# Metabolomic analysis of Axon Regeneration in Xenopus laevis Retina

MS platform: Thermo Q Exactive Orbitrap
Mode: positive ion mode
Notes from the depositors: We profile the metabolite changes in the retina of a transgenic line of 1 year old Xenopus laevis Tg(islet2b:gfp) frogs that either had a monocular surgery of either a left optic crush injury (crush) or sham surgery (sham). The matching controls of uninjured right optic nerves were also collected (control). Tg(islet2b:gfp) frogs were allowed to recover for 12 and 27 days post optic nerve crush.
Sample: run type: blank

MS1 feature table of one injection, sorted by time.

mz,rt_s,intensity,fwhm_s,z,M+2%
327.2501,647,2.1e4,3,1,-
355.2814,647,2.1e4,3,1,-
273.1667,651,6.3e5,4,1,-
279.0929,651,2.1e5,3,1,-
113.1075,651,1.9e5,3,1,-
222.1697,651,1.7e5,2,1,-
308.2426,651,1.6e5,3,1,-
144.9820,651,1.4e5,5,1,49
250.2009,651,1.1e5,3,1,-
251.1849,651,1.0e5,3,1,-
215.1251,651,9.8e4,3,1,-
352.1819,651,8.1e4,4,1,-
130.1590,651,7.9e4,3,1,-
305.1477,651,7.7e4,4,-,-
296.2427,651,7.6e4,3,1,-
268.2114,651,6.8e4,3,1,-
196.2058,651,6.0e4,4,1,-
336.2738,651,5.7e4,3,1,-
167.0126,651,5.6e4,3,-,-
255.1562,651,5.2e4,3,-,-
127.1230,651,4.9e4,3,-,-
182.1902,651,4.7e4,4,1,-
265.1444,651,4.4e4,5,-,-
125.1074,651,4.2e4,3,-,-
278.2321,651,4.1e4,3,1,-
324.1507,651,4.1e4,4,1,-
341.2657,651,4.0e4,3,1,-
315.1773,651,3.4e4,4,1,-
307.1431,651,3.1e4,3,-,-
291.2160,651,3.1e4,3,1,-
210.1697,651,3.1e4,3,-,-
327.2500,651,3.0e4,3,-,-
355.2813,651,2.8e4,3,-,-
224.1853,651,2.6e4,3,-,-
319.1634,651,2.6e4,4,-,-
336.3102,651,2.5e4,3,1,-
229.1407,651,2.4e4,3,-,-
350.3259,651,2.4e4,3,-,-
129.1386,651,2.4e4,3,-,-
233.1744,651,2.3e4,3,-,-
257.1355,651,2.3e4,3,-,-
322.2946,651,2.3e4,3,1,-
252.2165,651,2.2e4,3,-,-
267.1425,651,2.2e4,5,-,-
273.1666,657,5.2e5,3,1,-
105.0425,657,3.1e5,3,1,-
313.1978,657,2.6e5,3,1,1
331.2084,657,2.1e5,3,1,1
102.1280,657,8.0e4,3,-,-
111.0919,657,5.6e4,3,-,-
263.0884,657,5.2e4,3,1,-
75.1004,657,5.1e4,2,-,-
127.1230,657,5.0e4,3,-,-
255.1562,657,4.8e4,3,-,-
83.0609,657,4.3e4,3,-,-
284.3306,657,4.0e4,3,1,-
353.1446,657,3.8e4,3,1,-
217.1043,657,3.6e4,3,-,-
371.2397,657,3.6e4,3,1,-
90.0918,657,3.6e4,3,-,-
97.0764,657,3.5e4,3,-,-
271.1510,657,3.5e4,3,-,-
104.1073,657,3.2e4,4,-,-
315.1772,657,3.1e4,3,-,-
305.1564,657,2.8e4,3,-,-
117.1387,657,2.6e4,3,-,-
341.2655,657,2.5e4,3,-,-
355.2811,657,2.4e4,4,-,-
103.1233,657,2.3e4,3,-,-
349.1826,657,2.2e4,3,1,-
227.0335,657,2.2e4,3,-,-
74.0970,659,5.2e5,4,-,-
113.1075,661,2.1e5,4,-,-
279.0928,661,2.0e5,7,1,-
144.9820,661,2.0e5,3,-,-
222.1697,661,1.5e5,4,1,-
308.2426,661,1.3e5,7,1,-
146.9802,661,9.9e4,3,-,-
352.1818,661,9.2e4,7,1,-
250.2009,661,9.0e4,4,-,-
215.1252,661,8.8e4,4,-,-
251.1849,661,8.6e4,4,1,-
296.2427,661,8.5e4,4,1,-
130.1590,661,8.3e4,7,1,-
305.1477,661,8.2e4,4,1,37
208.0391,661,7.9e4,3,-,-
265.1444,661,7.6e4,4,1,45
127.1230,661,6.8e4,3,1,-
336.2738,661,6.4e4,7,1,-
196.2058,661,6.1e4,4,1,-
167.0126,661,5.8e4,3,1,-
182.1902,661,5.4e4,7,1,-
268.2114,661,5.1e4,7,-,-
255.1563,661,4.8e4,3,-,-
324.1507,661,4.7e4,4,1,-
129.1386,661,4.1e4,3,-,-
125.1074,661,3.7e4,7,-,-
278.2322,661,3.6e4,4,-,-
326.2531,661,3.5e4,7,1,-
261.1305,661,3.3e4,7,-,-
210.1697,661,2.7e4,7,-,-
291.2160,661,2.7e4,7,-,-
319.1634,661,2.6e4,4,1,-
204.2199,661,2.6e4,3,-,-
227.1250,661,2.5e4,4,-,-
296.9703,661,2.4e4,3,-,-
224.1853,661,2.4e4,5,-,-
181.0282,661,2.3e4,4,-,-
354.2844,661,2.1e4,7,1,-
273.1667,665,5.9e5,3,1,-
313.1980,665,2.2e5,3,1,-
208.0391,665,2.1e5,3,-,-
113.1075,665,1.7e5,3,1,-
144.9820,665,1.7e5,3,-,-
265.1444,665,1.6e5,3,1,46
279.0929,665,1.6e5,3,1,-
331.2085,665,1.4e5,3,1,-
305.1477,665,1.4e5,3,-,-
167.0126,665,1.2e5,2,-,-
215.1252,665,1.0e5,3,-,-
222.1697,665,1.0e5,3,1,-
127.1230,665,9.4e4,3,-,-
308.2426,665,8.3e4,3,1,-
146.9802,665,8.0e4,3,-,-
250.2009,665,6.7e4,3,-,-
255.1563,665,6.5e4,5,-,-
352.1819,665,6.4e4,3,1,-
251.1849,665,6.3e4,3,1,-
263.0885,665,6.1e4,3,1,-
227.0336,665,6.0e4,3,-,-
307.1431,665,5.9e4,3,-,-
296.2427,665,5.7e4,3,1,-
296.9703,665,5.7e4,4,-,-
284.3307,665,5.6e4,3,1,-
217.1044,665,5.4e4,3,1,-
130.1590,665,5.2e4,3,1,-
319.1634,665,4.7e4,3,-,-
125.1074,665,4.6e4,3,1,-
268.2114,665,4.5e4,3,-,-
336.2738,665,4.2e4,3,-,-
341.2657,665,4.1e4,4,-,-
271.1512,665,4.1e4,3,1,-
129.1386,665,4.1e4,3,-,-
111.0919,665,3.8e4,3,1,-
222.0547,665,3.7e4,3,-,-
181.0282,665,3.6e4,3,-,-
227.1250,665,3.6e4,3,-,-
167.1541,665,3.5e4,5,1,-
261.1305,665,3.4e4,3,-,-
315.1774,665,3.4e4,3,-,-
182.1902,665,3.4e4,3,-,-
324.1507,665,3.3e4,3,1,-
353.1448,665,3.1e4,2,1,-
277.1137,665,3.1e4,3,1,-
105.0426,665,2.9e4,3,-,-
278.2322,665,2.9e4,3,-,-
204.2199,665,2.8e4,3,-,-
229.1408,665,2.8e4,3,-,-
305.1566,665,2.8e4,3,-,-
327.2500,665,2.5e4,5,-,-
257.1355,665,2.5e4,4,-,-
226.9511,665,2.4e4,3,-,-
355.2813,665,2.4e4,5,-,-
232.0489,665,2.3e4,3,-,-
326.2532,665,2.2e4,3,-,-
83.0609,671,8.3e4,3,-,-
79.9903,671,4.2e4,4,-,-
102.1281,671,4.1e4,3,-,-
104.1073,671,3.8e4,4,-,-
75.1004,671,2.4e4,3,-,-
90.0918,671,2.4e4,3,-,-
102.0917,671,2.1e4,5,-,-
203.2229,674,8.3e5,3,1,1
208.0391,674,2.7e5,3,1,-
74.0971,674,1.5e5,3,-,-
113.1076,674,1.4e5,3,-,-
167.0126,674,1.4e5,3,1,-
305.1478,674,1.1e5,3,1,36
215.1252,674,8.5e4,3,1,-
227.0336,674,8.2e4,3,1,-
222.1698,674,8.1e4,3,1,-
127.1230,674,8.0e4,3,1,-
146.9802,674,7.1e4,3,-,-
296.9703,674,6.9e4,3,1,-
255.1563,674,6.1e4,5,-,-
125.1074,674,4.6e4,3,-,-
222.0547,674,4.6e4,4,1,-
181.0282,674,4.1e4,4,-,-
227.1251,674,3.8e4,3,-,-
310.9858,674,3.6e4,8,-,-
319.1634,674,3.6e4,3,-,-
213.0180,674,3.2e4,7,-,-
277.1137,674,3.2e4,3,-,-
192.0616,674,2.9e4,4,1,14
225.0292,674,2.5e4,7,-,-
185.0232,674,2.5e4,7,-,-
229.1408,674,2.4e4,6,1,-
305.1565,674,2.2e4,6,-,-
232.0490,674,2.2e4,3,-,-
151.0351,674,2.1e4,7,-,-
280.9927,674,2.1e4,7,-,-
234.9999,674,2.1e4,7,-,-
226.9512,674,2.1e4,3,-,-
203.2228,678,7.4e5,5,1,-
74.0970,678,4.5e5,5,1,-
105.0426,678,1.4e5,3,-,-
305.1477,678,8.6e4,3,-,-
167.0126,678,8.2e4,3,-,-
227.1250,678,2.9e4,3,-,-
319.1634,678,2.5e4,3,-,-
226.9511,678,2.1e4,3,-,-
83.0609,681,4.4e4,3,-,-
102.1281,681,3.2e4,5,-,-
104.1073,681,3.1e4,2,-,-
79.9903,681,2.6e4,5,-,-
90.0918,681,2.5e4,3,-,-
203.2228,682,8.6e5,2,1,-
273.1667,682,6.4e5,2,1,1
144.9820,682,3.2e5,2,-,-
313.1980,682,2.5e5,2,1,-
113.1075,682,2.1e5,2,1,-
331.2085,682,1.8e5,3,1,-
279.0929,682,1.7e5,3,1,2
146.9802,682,1.4e5,2,-,-
208.0391,682,1.4e5,2,-,-
215.1252,682,1.3e5,2,1,-
308.2426,682,1.2e5,3,1,-
305.1477,682,1.2e5,2,-,-
265.1444,682,1.2e5,3,1,38
222.1697,682,1.1e5,2,1,-
127.1230,682,8.4e4,2,-,-
167.0126,682,8.1e4,2,-,-
263.0885,682,7.9e4,2,1,-
250.2009,682,7.6e4,2,1,-
352.1819,682,7.2e4,3,1,-
125.1074,682,6.3e4,3,1,-
296.2427,682,6.3e4,2,-,-
284.3307,682,6.2e4,2,1,-
130.1590,682,6.0e4,5,1,-
255.1563,682,5.8e4,2,-,-
251.1849,682,5.7e4,3,1,-
196.2058,682,5.3e4,3,1,-
217.1044,682,5.2e4,2,-,-
353.1448,682,4.6e4,2,1,-
307.1431,682,4.6e4,2,-,-
271.1511,682,4.6e4,2,-,-
111.0919,682,4.5e4,2,-,-
268.2114,682,4.5e4,3,1,-
182.1902,682,4.5e4,3,1,-
336.2738,682,4.4e4,3,1,-
261.1305,682,4.1e4,2,-,-
324.1506,682,3.8e4,3,1,-
277.1137,682,3.8e4,2,-,-
227.1250,682,3.6e4,2,-,-
341.2657,682,3.5e4,2,-,-
315.1774,682,3.5e4,2,1,-
296.9703,682,3.4e4,2,-,-
319.1634,682,3.4e4,2,-,-
305.1565,682,3.4e4,2,1,-
326.2532,682,3.3e4,3,-,-
226.9511,682,3.3e4,2,-,-
278.2322,682,2.8e4,2,-,-
229.1408,682,2.7e4,2,-,-
327.2500,682,2.4e4,2,-,-
129.1386,682,2.4e4,3,-,-
222.0547,682,2.3e4,2,-,-
257.1355,682,2.3e4,3,-,-
371.2398,682,2.3e4,3,1,-
355.2813,682,2.3e4,2,-,-
349.1827,682,2.2e4,3,-,-
181.0282,682,2.2e4,2,-,-
144.9820,685,8.0e4,3,-,-
208.0391,688,1.2e5,3,-,-
83.0609,688,1.1e5,3,-,-
104.1073,688,7.3e4,3,-,-
127.1230,688,6.2e4,3,-,-
79.9903,688,5.8e4,4,-,-
102.1281,688,5.3e4,3,-,-
167.0126,688,4.8e4,3,-,-
227.0336,688,3.5e4,3,-,-
75.1004,688,2.9e4,3,-,-
296.9702,688,2.9e4,3,-,-
90.0918,688,2.8e4,3,-,-
97.0764,688,2.8e4,5,-,-
255.1563,688,2.7e4,3,-,-
305.1477,688,2.4e4,3,-,-
192.0616,688,2.1e4,3,-,-
144.9819,690,8.4e4,2,-,-
83.0609,691,8.5e4,3,-,-
265.1444,691,6.0e4,7,1,-
144.9820,692,4.1e5,3,-,-
203.2228,692,3.8e5,6,1,-
113.1075,692,2.4e5,3,-,-
305.1477,692,5.7e4,6,1,39
278.0667,692,2.2e4,7,-,-
208.0391,694,1.8e5,6,1,-
127.1230,694,1.1e5,6,1,-
167.0126,694,1.0e5,6,1,-
181.9880,694,4.5e4,6,-,-
192.0615,694,4.4e4,7,1,13
296.9703,694,4.4e4,5,-,-
227.0336,694,4.3e4,8,-,-
151.0351,694,3.6e4,8,1,16
222.0547,694,2.9e4,6,-,-
181.0282,694,2.8e4,8,-,-
280.9927,694,2.4e4,6,-,-
74.0970,695,9.3e5,3,1,-
273.1667,695,8.5e5,6,1,1
279.0929,695,6.6e5,7,1,1
313.1980,695,4.0e5,7,1,1
331.2085,695,3.6e5,7,1,1
352.1819,695,3.4e5,6,1,2
146.9802,695,3.3e5,7,1,-
113.1075,695,2.8e5,3,1,-
308.2426,695,2.4e5,7,1,-
324.1507,695,1.7e5,6,1,-
215.1252,695,1.4e5,6,1,-
222.1697,695,1.2e5,6,1,-
296.2427,695,1.2e5,6,1,-
336.2738,695,1.1e5,6,1,-
251.1849,695,1.1e5,7,1,-
182.1902,695,1.0e5,7,1,-
305.1566,695,9.3e4,7,1,-
326.2532,695,9.0e4,7,1,6
196.2058,695,8.6e4,7,1,-
250.2009,695,8.5e4,6,1,-
268.2114,695,7.8e4,6,1,-
125.1074,695,7.4e4,6,1,-
217.1044,695,7.1e4,6,1,-
284.3307,695,7.0e4,7,1,-
111.0919,695,6.9e4,7,1,-
255.1563,695,6.8e4,6,1,-
261.1305,695,6.6e4,6,1,-
349.1827,695,6.5e4,7,1,-
102.1281,695,6.4e4,3,-,-
83.0609,695,6.3e4,6,-,-
337.1458,695,6.3e4,6,1,-
387.0865,695,5.9e4,7,1,9
354.2844,695,5.5e4,6,1,-
104.1073,695,5.3e4,6,-,-
344.2273,695,5.1e4,7,1,-
300.2012,695,4.4e4,6,1,-
271.1512,695,4.3e4,6,1,10
315.1773,695,4.3e4,7,1,-
341.2657,695,4.1e4,6,1,-
229.1408,695,4.0e4,6,1,-
79.9903,695,3.9e4,6,-,-
291.2161,695,3.9e4,7,1,-
366.2845,695,3.9e4,7,1,-
393.2088,695,3.9e4,7,1,-
227.1250,695,3.8e4,7,-,-
327.2500,695,3.4e4,6,1,-
350.3259,695,3.3e4,6,1,-
240.1802,695,3.2e4,7,-,-
90.0918,695,3.1e4,6,-,-
173.0783,695,3.0e4,6,-,-
259.1513,695,2.9e4,7,-,-
278.2322,695,2.9e4,6,3,-
256.1750,695,2.8e4,6,1,-
342.1013,695,2.8e4,7,-,-
557.1786,695,2.8e4,6,1,-
388.2534,695,2.7e4,6,-,-
355.2812,695,2.7e4,7,-,-
495.0898,695,2.6e4,7,1,-
590.4253,695,2.6e4,7,-,-
223.0145,695,2.6e4,6,-,-
226.9512,695,2.6e4,7,-,-
595.3808,695,2.5e4,7,-,-
546.3992,695,2.5e4,5,1,-
224.1853,695,2.5e4,6,-,-
309.2266,695,2.5e4,6,-,-
336.3102,695,2.4e4,6,1,-
284.2063,695,2.4e4,6,-,-
322.2947,695,2.4e4,6,1,-
97.0764,695,2.4e4,3,-,-
289.1407,695,2.3e4,6,-,-
634.4515,695,2.3e4,6,1,-
196.0037,695,2.3e4,7,-,-
139.1229,695,2.3e4,7,-,-
389.1771,695,2.2e4,7,1,-
329.1929,695,2.2e4,7,-,-
245.1356,695,2.2e4,7,-,-
437.2351,695,2.1e4,7,-,-
130.1590,695,1.1e5,7,1,-
267.1426,695,3.5e4,8,-,-
145.9854,695,3.2e4,7,-,-
391.1927,695,2.7e4,7,1,-
364.3415,695,2.2e4,8,-,-
103.9557,695,2.1e4,7,-,-
105.0426,698,4.8e5,3,-,-
113.1075,700,1.4e5,8,-,-
251.1849,700,8.2e4,3,1,-
336.2738,700,7.8e4,3,-,-
296.2427,700,7.5e4,3,1,-
344.2273,700,5.3e4,5,1,-
250.2009,700,5.1e4,3,-,-
300.2012,700,4.3e4,5,-,-
350.3258,700,2.6e4,3,-,-
432.2797,700,2.1e4,5,-,-
83.0609,702,1.3e5,3,-,-
